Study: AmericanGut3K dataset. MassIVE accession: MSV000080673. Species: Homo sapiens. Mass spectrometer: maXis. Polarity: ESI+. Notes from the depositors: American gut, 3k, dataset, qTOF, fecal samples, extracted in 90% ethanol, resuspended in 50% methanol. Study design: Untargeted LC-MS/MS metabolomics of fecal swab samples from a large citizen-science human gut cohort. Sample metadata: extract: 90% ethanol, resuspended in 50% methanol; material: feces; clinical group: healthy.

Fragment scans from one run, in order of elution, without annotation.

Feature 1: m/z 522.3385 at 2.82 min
{87.0430   4; 89.0591   43; 90.0620   2; 131.0688   3; 133.0853   44; 134.0893   3; 177.1116   22; 221.1377   7; 265.1632   3; 309.1908   3; 353.2174   2; 415.2540   2; 459.2788   2; 503.3060   100; 504.3103   21; 505.3151   5; 520.3328   85; 522.3406   5}

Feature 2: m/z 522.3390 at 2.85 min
{87.0444   2; 89.0592   40; 90.0620   2; 131.0716   2; 133.0853   43; 134.0888   3; 177.1118   22; 221.1383   9; 265.1637   4; 309.1896   4; 371.2280   2; 415.2509   2; 459.2797   2; 503.3063   100; 504.3087   21; 505.3095   5; 520.3324   88; 522.3370   5}

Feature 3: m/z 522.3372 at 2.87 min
{87.0437   2; 89.0587   44; 90.0623   2; 133.0856   42; 134.0884   3; 177.1106   19; 221.1376   5; 265.1650   4; 309.1936   5; 353.2226   2; 371.2269   2; 415.2534   4; 459.2779   4; 503.3063   100; 504.3090   20; 505.3075   5; 520.3324   82; 522.3371   6}

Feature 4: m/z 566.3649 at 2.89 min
{87.0429   3; 89.0591   31; 90.0628   2; 131.0702   1; 133.0851   29; 134.0888   2; 177.1113   20; 221.1353   5; 265.1627   3; 309.1915   2; 353.2162   2; 415.2527   1; 503.3047   1; 547.3319   76; 548.3353   15; 549.3422   4; 564.3583   100; 566.3624   7}

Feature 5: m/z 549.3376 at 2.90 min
{87.0426   4; 89.0593   78; 90.0631   4; 131.0700   6; 133.0854   92; 134.0891   9; 175.0973   7; 177.1122   58; 178.1128   5; 221.1369   18; 265.1633   9; 283.1754   5; 309.1915   6; 353.2152   5; 459.2816   5; 503.3025   7; 547.3314   100; 549.3357   5}

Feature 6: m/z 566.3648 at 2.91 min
{87.0428   3; 89.0593   35; 131.0687   2; 133.0855   38; 134.0881   4; 175.0966   2; 177.1122   15; 221.1386   4; 265.1654   3; 309.1876   2; 353.2176   2; 459.2762   1; 503.3075   2; 547.3326   68; 548.3358   15; 549.3381   4; 564.3587   100; 566.3665   5}

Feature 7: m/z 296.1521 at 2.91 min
{89.0560   7; 120.0437   7; 129.0527   17; 142.9803   6; 153.0346   7; 171.0236   6; 177.0763   7; 189.1237   7; 207.0954   8; 209.1005   9; 219.0814   6; 229.1002   10; 259.9173   8; 263.0860   6; 263.1094   7; 272.1349   12; 294.1447   56; 296.1508   100}

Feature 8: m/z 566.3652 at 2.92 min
{87.0438   3; 89.0592   27; 133.0855   30; 134.0892   2; 175.0958   1; 177.1113   14; 221.1384   4; 265.1620   2; 309.1888   2; 353.2147   1; 397.2427   1; 459.2824   1; 503.3064   2; 547.3324   66; 548.3362   16; 549.3385   4; 564.3596   100; 566.3642   6}

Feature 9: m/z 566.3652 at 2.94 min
{87.0433   2; 89.0591   27; 131.0710   2; 133.0854   35; 134.0886   2; 177.1120   14; 178.1159   1; 221.1381   3; 265.1643   3; 309.1920   2; 503.3109   2; 547.3331   62; 548.3348   16; 549.3398   4; 550.3401   1; 564.3594   100; 566.3655   6}

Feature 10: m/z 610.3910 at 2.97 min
{87.0436   3; 89.0593   32; 90.0631   2; 131.0693   1; 133.0853   34; 134.0892   2; 175.0962   2; 177.1120   14; 221.1364   3; 265.1672   1; 309.1890   2; 353.2241   1; 547.3345   1; 591.3593   47; 592.3613   14; 593.3660   4; 608.3860   100; 610.3925   6}

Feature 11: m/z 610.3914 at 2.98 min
{87.0434   3; 89.0593   24; 131.0693   2; 133.0853   26; 134.0889   2; 175.0937   1; 177.1120   9; 221.1361   3; 265.1635   2; 309.1875   1; 353.2143   1; 397.2414   1; 591.3593   45; 592.3630   12; 593.3646   3; 608.3856   100; 610.3909   7}

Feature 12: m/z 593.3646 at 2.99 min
{87.0425   4; 89.0593   53; 131.0702   4; 133.0855   70; 134.0893   5; 175.0958   4; 177.1118   43; 178.1145   5; 221.1377   14; 265.1641   9; 309.1904   6; 353.2190   6; 371.2250   3; 397.2433   5; 503.3059   4; 547.3353   5; 591.3582   100; 593.3656   8}

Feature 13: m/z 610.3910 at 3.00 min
{87.0436   3; 89.0593   24; 131.0708   1; 133.0855   27; 134.0883   2; 175.0944   1; 177.1116   10; 221.1370   2; 265.1645   2; 309.1865   2; 327.2026   1; 353.2143   1; 503.3069   1; 591.3587   45; 592.3633   12; 593.3651   3; 608.3855   100; 610.3902   6}

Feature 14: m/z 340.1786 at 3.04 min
{89.0581   3; 90.0640   1; 133.0841   1; 166.0911   1; 189.0493   1; 207.0545   1; 316.1588   1; 317.1058   1; 329.6824   1; 330.1943   1; 337.6685   1; 338.1737   2; 338.6718   1; 340.1780   100}

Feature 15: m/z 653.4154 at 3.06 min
{87.0434   5; 89.0590   50; 131.0701   3; 133.0858   47; 134.0885   4; 175.0957   4; 177.1117   23; 178.1155   3; 221.1383   6; 265.1617   4; 309.1917   4; 353.2155   2; 397.2451   2; 547.3367   2; 635.3859   96; 636.3884   29; 637.3921   9; 653.4149   100}

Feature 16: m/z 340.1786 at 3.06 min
{89.0580   1; 90.0621   1; 122.0619   1; 133.0844   3; 144.0735   1; 146.0205   1; 177.1130   2; 198.0541   1; 207.0506   1; 233.1313   1; 240.1611   1; 275.9069   1; 296.0446   1; 298.1698   1; 317.2448   1; 338.1740   4; 338.6551   1; 340.1778   100}

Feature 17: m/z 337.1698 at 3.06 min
{89.0589   13; 133.0847   9; 144.0749   6; 163.0266   3; 166.0892   3; 177.1130   5; 188.1049   7; 205.0952   3; 207.0547   5; 218.1026   3; 221.1332   3; 232.1295   3; 233.0681   4; 240.1114   3; 315.1557   8; 321.1185   4; 329.1880   7; 337.1695   100}

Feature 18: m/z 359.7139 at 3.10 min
{89.0594   100; 133.0856   37; 144.0767   43; 163.0287   11; 166.0906   46; 177.1112   45; 188.1033   33; 221.1409   11; 232.1282   31; 233.0663   22; 240.1188   10; 254.1433   11; 277.0930   21; 337.1658   30; 337.6641   14; 340.7091   9; 351.2045   39; 351.7025   18}

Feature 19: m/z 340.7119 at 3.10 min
{80.0537   15; 87.0436   4; 89.0593   100; 90.0623   3; 102.0671   25; 111.0731   5; 124.0802   24; 131.0700   3; 133.0856   99; 134.0897   5; 146.0927   19; 155.0987   22; 164.1026   3; 168.1043   5; 175.0951   4; 177.1128   44; 199.1256   8; 221.1359   8}

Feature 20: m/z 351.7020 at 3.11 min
{89.0587   100; 90.0603   6; 117.0923   4; 122.0600   4; 133.0844   48; 134.0911   6; 144.0774   59; 166.0891   50; 177.1100   23; 178.1162   4; 188.1017   51; 210.1177   16; 221.1393   13; 232.1307   9; 265.1605   7; 283.1788   7; 287.1505   4; 307.1759   4}

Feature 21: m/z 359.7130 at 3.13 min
{89.0588   100; 133.0848   60; 144.0765   43; 166.0901   65; 173.0794   13; 177.1085   20; 188.1032   52; 189.0397   7; 210.1174   17; 221.1393   7; 232.1281   12; 254.1440   16; 276.1541   9; 277.0962   7; 340.7102   12; 351.1988   37; 351.7028   10; 352.1969   7}

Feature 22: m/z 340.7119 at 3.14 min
{80.0537   8; 87.0420   5; 89.0594   100; 90.0582   5; 102.0670   29; 111.0715   6; 124.0787   20; 133.0855   91; 142.0986   3; 146.0925   7; 155.0997   24; 175.0947   2; 177.1126   43; 178.1202   3; 199.1250   6; 221.1350   7; 265.1702   4; 283.1756   3}

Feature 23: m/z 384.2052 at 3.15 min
{89.0582   7; 90.0645   2; 133.0861   8; 142.9583   2; 144.0747   6; 166.0883   6; 177.1167   5; 188.1035   2; 210.1156   5; 221.1398   2; 232.1357   2; 329.6879   2; 373.2103   2; 373.7165   3; 374.2146   2; 381.7006   9; 382.2028   5; 384.2045   100}

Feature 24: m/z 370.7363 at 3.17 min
{87.0426   9; 89.0587   100; 90.0601   7; 102.0672   8; 124.0805   7; 133.0853   81; 134.0890   7; 144.0774   8; 146.0927   7; 155.0979   14; 166.0919   14; 177.1116   51; 188.1006   8; 199.1251   8; 210.1132   6; 221.1379   20; 243.1505   11; 362.2321   9}

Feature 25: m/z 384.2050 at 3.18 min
{89.0582   10; 90.0625   2; 129.0297   1; 133.0864   4; 144.0787   6; 166.0878   3; 177.1123   2; 188.1016   4; 210.1114   2; 232.1250   1; 250.1461   1; 277.0914   1; 298.6754   1; 373.2161   3; 373.7146   3; 381.7003   6; 382.2018   3; 384.2047   100}

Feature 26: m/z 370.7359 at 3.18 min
{80.0546   8; 89.0590   100; 90.0620   6; 103.0366   12; 124.0807   16; 133.0855   70; 134.0894   6; 144.0753   6; 146.0938   7; 155.0994   19; 166.0896   14; 177.1119   40; 188.1037   9; 199.1267   13; 221.1374   20; 243.1523   10; 362.2215   6; 369.1799   6}

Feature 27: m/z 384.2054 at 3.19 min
{89.0592   18; 124.0840   2; 133.0824   5; 144.0765   6; 166.0890   9; 175.0956   3; 177.1102   6; 188.1039   4; 207.0588   2; 210.1161   4; 221.1390   2; 232.1337   2; 361.2336   2; 364.2131   2; 373.2178   3; 381.6987   5; 382.1972   2; 384.2054   100}

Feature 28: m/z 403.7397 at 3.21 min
{89.0589   100; 131.0742   17; 133.0847   71; 144.0771   22; 166.0888   76; 177.1102   27; 188.1032   22; 210.1195   32; 221.1384   33; 232.1286   37; 243.1470   13; 254.1428   28; 276.1544   12; 298.1642   13; 373.2169   15; 392.7460   18; 395.2295   67; 395.7245   17}

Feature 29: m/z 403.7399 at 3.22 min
{89.0589   100; 133.0845   68; 144.0770   47; 166.0886   24; 175.0960   14; 177.1127   49; 188.1048   43; 199.1247   11; 210.1167   20; 221.1401   23; 232.1279   23; 243.1532   11; 254.1422   20; 276.1552   27; 384.2364   15; 384.7345   12; 395.2255   83; 395.7292   28}

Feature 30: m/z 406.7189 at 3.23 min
{89.0587   9; 90.0605   3; 133.0845   9; 144.0766   7; 166.0921   15; 175.0923   2; 177.1088   5; 178.1140   3; 188.1001   5; 189.0393   3; 211.1277   3; 255.1308   2; 373.7095   3; 395.7259   6; 396.2362   6; 404.2134   7; 404.7103   3; 406.7202   100}
